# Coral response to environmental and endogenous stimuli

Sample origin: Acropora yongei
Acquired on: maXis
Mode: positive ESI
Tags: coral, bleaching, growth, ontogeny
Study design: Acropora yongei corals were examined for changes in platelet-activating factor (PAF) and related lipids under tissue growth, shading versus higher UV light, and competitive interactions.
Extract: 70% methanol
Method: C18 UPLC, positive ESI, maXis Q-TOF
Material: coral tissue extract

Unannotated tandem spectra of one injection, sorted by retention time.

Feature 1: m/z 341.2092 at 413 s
# High [over 33%]
137.060 / 231.178
# Mid [8 to 33%]
97.990 / 109.098 / 127.077 / 145.097 / 146.086 / 147.115 / 161.095 / 163.112 / 189.945 / 205.039 / 224.915 / 320.899

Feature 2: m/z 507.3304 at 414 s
# High [over 33%]
507.329
# Mid [8 to 33%]
168.078 / 283.132 / 303.241 / 329.097 / 332.213 / 337.106 / 371.078 / 371.826 / 377.098 / 381.191 / 411.940 / 415.887 / 468.844

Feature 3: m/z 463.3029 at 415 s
# High [over 33%]
463.304
# Mid [8 to 33%]
140.072 / 193.120 / 228.908 / 246.899 / 266.087 / 294.313 / 295.323 / 337.167 / 351.922 / 362.021 / 370.894 / 377.187 / 416.809

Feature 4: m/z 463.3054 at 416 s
# High [over 33%]
294.316
# Mid [8 to 33%]
142.024 / 155.010 / 312.324 / 448.313 / 463.301
# Low [up to 8%]
111.117 / 124.015 / 125.003 / 195.061 / 325.320 / 336.357 / 392.292 / 461.232

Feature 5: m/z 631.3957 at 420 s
# High [over 33%]
327.194 / 328.198
# Mid [8 to 33%]
326.188
# Low [up to 8%]
204.982 / 205.128 / 221.152 / 288.918 / 297.955 / 331.224 / 402.842 / 457.877 / 542.800 / 562.397 / 628.292

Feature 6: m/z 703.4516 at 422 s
# High [over 33%]
327.192 / 399.251 / 400.255
# Mid [8 to 33%]
184.081 / 295.138 / 327.143 / 351.224
# Low [up to 8%]
328.198 / 391.179 / 396.230 / 400.325 / 401.234 / 521.404 / 699.108

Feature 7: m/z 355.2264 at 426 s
# High [over 33%]
115.058 / 119.093 / 120.095 / 121.100 / 122.096 / 136.109 / 147.118 / 155.087 / 183.111 / 224.930 / 231.926 / 294.901 / 304.112 / 355.228

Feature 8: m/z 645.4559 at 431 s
# High [over 33%]
104.104 / 121.061 / 178.097 / 184.070 / 294.164 / 295.145 / 306.239 / 315.259 / 325.184 / 419.149 / 463.807 / 502.706 / 518.816 / 645.454

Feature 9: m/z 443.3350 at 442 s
# High [over 33%]
443.333
# Mid [8 to 33%]
179.142 / 223.963 / 281.180 / 289.259 / 299.159 / 320.853 / 346.948 / 361.749 / 376.411 / 378.816 / 401.161 / 413.237 / 434.787

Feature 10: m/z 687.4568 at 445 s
# High [over 33%]
381.236
# Mid [8 to 33%]
105.111 / 139.918 / 220.936 / 226.949 / 298.134 / 329.212 / 331.158 / 331.225 / 353.206 / 354.212 / 357.243 / 382.246 / 383.245

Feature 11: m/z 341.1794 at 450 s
# High [over 33%]
341.178
# Mid [8 to 33%]
110.975 / 111.983 / 129.991 / 153.023 / 157.019 / 177.062 / 183.029 / 193.056 / 207.070 / 223.066 / 241.073 / 251.092 / 325.206

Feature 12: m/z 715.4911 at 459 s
# High [over 33%]
355.225 / 356.227
# Mid [8 to 33%]
353.208 / 357.228 / 379.224 / 379.325 / 380.224 / 381.227 / 382.238 / 383.256 / 384.256
# Low [up to 8%]
381.354 / 403.265 / 538.894

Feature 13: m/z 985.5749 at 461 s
# High [over 33%]
355.225
# Mid [8 to 33%]
213.187 / 223.139 / 356.225 / 357.229 / 394.287 / 495.304 / 610.806 / 653.345 / 654.352 / 659.724 / 780.813 / 796.653 / 985.564

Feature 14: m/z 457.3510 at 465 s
# High [over 33%]
457.345
# Mid [8 to 33%]
132.984 / 150.129 / 224.933 / 251.132 / 281.106 / 308.071 / 313.199 / 332.210 / 411.794 / 415.149 / 435.211 / 447.857 / 451.207

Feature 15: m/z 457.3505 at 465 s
# High [over 33%]
457.350
# Mid [8 to 33%]
161.039 / 171.113 / 175.148 / 261.127 / 267.169 / 274.914 / 286.892 / 295.059 / 356.228 / 370.887 / 371.029 / 425.410 / 455.321

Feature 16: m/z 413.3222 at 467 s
# High [over 33%]
331.216 / 413.323
# Mid [8 to 33%]
140.955 / 189.046 / 268.879 / 292.904 / 295.182 / 295.217 / 318.884 / 328.080 / 340.851 / 368.193 / 368.889 / 371.911

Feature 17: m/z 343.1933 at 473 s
# High [over 33%]
343.195
# Mid [8 to 33%]
103.060 / 108.994 / 112.991 / 119.018 / 143.081 / 187.073 / 189.044 / 193.057 / 205.051 / 207.119 / 219.109 / 221.125 / 322.184

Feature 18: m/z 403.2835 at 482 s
# High [over 33%]
385.270 / 386.273
# Mid [8 to 33%]
113.060 / 133.103 / 192.112 / 205.082 / 267.116 / 273.148 / 274.887 / 304.900 / 331.216 / 354.244 / 355.879 / 363.288

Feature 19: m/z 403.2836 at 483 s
# High [over 33%]
385.272
# Mid [8 to 33%]
363.292 / 364.294 / 386.275 / 403.281
# Low [up to 8%]
123.084 / 131.083 / 149.045 / 178.982 / 222.895 / 273.856 / 286.211 / 291.073 / 307.223

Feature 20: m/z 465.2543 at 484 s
# High [over 33%]
447.240
# Mid [8 to 33%]
209.031 / 262.927 / 265.136 / 295.182 / 349.179 / 363.293 / 387.232 / 401.241 / 405.233 / 415.210 / 434.223 / 448.247 / 465.261

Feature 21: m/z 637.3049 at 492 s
# High [over 33%]
581.242 / 637.310
# Mid [8 to 33%]
147.117 / 158.966 / 393.081 / 407.050 / 470.130 / 525.185 / 582.246 / 583.250
# Low [up to 8%]
226.962 / 299.197 / 338.269 / 452.823

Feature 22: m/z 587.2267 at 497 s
# High [over 33%]
587.227
# Mid [8 to 33%]
184.077 / 262.924 / 396.840 / 424.823 / 486.814 / 511.202 / 527.204 / 528.183 / 541.933 / 543.243 / 543.284 / 584.379 / 585.332

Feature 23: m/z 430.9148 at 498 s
# High [over 33%]
226.951 / 397.271 / 398.276 / 411.291 / 429.300
# Mid [8 to 33%]
90.975 / 158.963 / 219.032 / 224.929 / 301.211 / 302.209 / 381.179 / 399.268 / 412.287

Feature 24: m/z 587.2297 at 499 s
# High [over 33%]
587.231
# Mid [8 to 33%]
455.217 / 483.220 / 484.221 / 511.217 / 527.219 / 543.238
# Low [up to 8%]
163.112 / 200.035 / 275.264 / 500.842 / 502.875 / 529.222 / 537.223

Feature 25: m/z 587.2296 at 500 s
# High [over 33%]
587.232
# Mid [8 to 33%]
369.218 / 454.816 / 455.228 / 483.234 / 511.215 / 527.212 / 530.216 / 543.242 / 544.248
# Low [up to 8%]
415.275 / 444.817 / 482.871 / 512.801

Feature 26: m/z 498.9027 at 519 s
# High [over 33%]
226.951
# Mid [8 to 33%]
158.963 / 224.041 / 239.130 / 276.940 / 296.939 / 315.165 / 334.244 / 341.237 / 350.147 / 359.945 / 361.665 / 367.167 / 400.866

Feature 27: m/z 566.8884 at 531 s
# High [over 33%]
158.964 / 226.953
# Mid [8 to 33%]
148.928 / 184.069 / 227.958 / 228.916 / 357.160 / 378.216 / 391.829 / 400.217 / 469.119 / 508.379 / 532.853 / 565.308

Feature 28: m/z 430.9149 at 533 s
# High [over 33%]
158.965
# Mid [8 to 33%]
137.100 / 164.991 / 175.114 / 219.070 / 226.949 / 235.097 / 257.045 / 302.825 / 312.301 / 325.888 / 333.236 / 340.880 / 429.322

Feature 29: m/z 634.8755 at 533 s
# High [over 33%]
226.953
# Mid [8 to 33%]
158.965 / 167.070 / 279.127 / 362.910 / 366.896 / 372.901 / 381.840 / 386.900 / 390.848 / 430.924 / 435.829 / 499.151 / 632.443

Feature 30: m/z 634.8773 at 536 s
# High [over 33%]
226.952 / 362.927 / 430.919
# Mid [8 to 33%]
158.963 / 275.105 / 279.806 / 294.947 / 295.945 / 336.934 / 432.851 / 502.246 / 526.834 / 542.804 / 632.748
